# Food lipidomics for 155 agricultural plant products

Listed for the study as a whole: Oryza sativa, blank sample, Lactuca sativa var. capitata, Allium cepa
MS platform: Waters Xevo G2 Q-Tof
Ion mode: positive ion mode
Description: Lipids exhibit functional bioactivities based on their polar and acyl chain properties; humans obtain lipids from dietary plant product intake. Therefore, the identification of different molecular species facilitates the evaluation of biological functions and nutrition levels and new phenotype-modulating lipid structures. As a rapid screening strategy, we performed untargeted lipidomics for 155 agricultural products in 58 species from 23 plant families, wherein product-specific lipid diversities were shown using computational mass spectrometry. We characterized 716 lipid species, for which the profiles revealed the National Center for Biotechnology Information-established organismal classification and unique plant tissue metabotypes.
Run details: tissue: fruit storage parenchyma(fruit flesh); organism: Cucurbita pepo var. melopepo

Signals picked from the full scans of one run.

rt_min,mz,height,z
8.36,825.764,4.7e2,-
8.38,630.616,1.0e3,1
8.38,952.789,7.2e2,-
8.38,766.690,5.8e2,-
8.38,309.226,4.9e2,-
8.40,427.376,1.7e3,-
8.40,279.163,1.4e3,-
8.40,826.686,6.2e2,-
8.40,927.798,5.1e2,-
8.42,193.143,1.0e3,-
8.42,927.732,8.1e2,-
8.42,806.721,7.4e2,-
8.42,773.513,6.9e2,-
8.42,167.032,6.6e2,-
8.42,769.705,6.3e2,-
8.44,813.691,8.5e2,-
8.44,519.290,7.8e2,-
8.44,709.669,7.3e2,-
8.44,890.768,6.0e2,-
8.44,717.536,4.5e2,-
8.46,868.695,1.2e3,-
8.46,399.347,1.2e3,-
8.46,708.657,1.2e3,-
8.46,869.685,8.8e2,-
8.46,704.629,6.4e2,-
8.48,689.482,1.2e3,-
8.48,708.675,1.1e3,-
8.48,449.336,7.6e2,-
8.50,768.695,1.4e3,-
8.50,1002.872,1.2e3,-
8.50,824.758,8.4e2,-
8.50,710.470,7.8e2,-
8.50,958.846,7.5e2,-
8.50,949.796,5.7e2,-
8.50,855.751,5.1e2,-
8.52,190.958,1.5e3,-
8.52,989.859,1.3e3,-
8.52,862.742,1.0e3,-
8.52,902.818,7.5e2,-
8.52,151.095,6.3e2,-
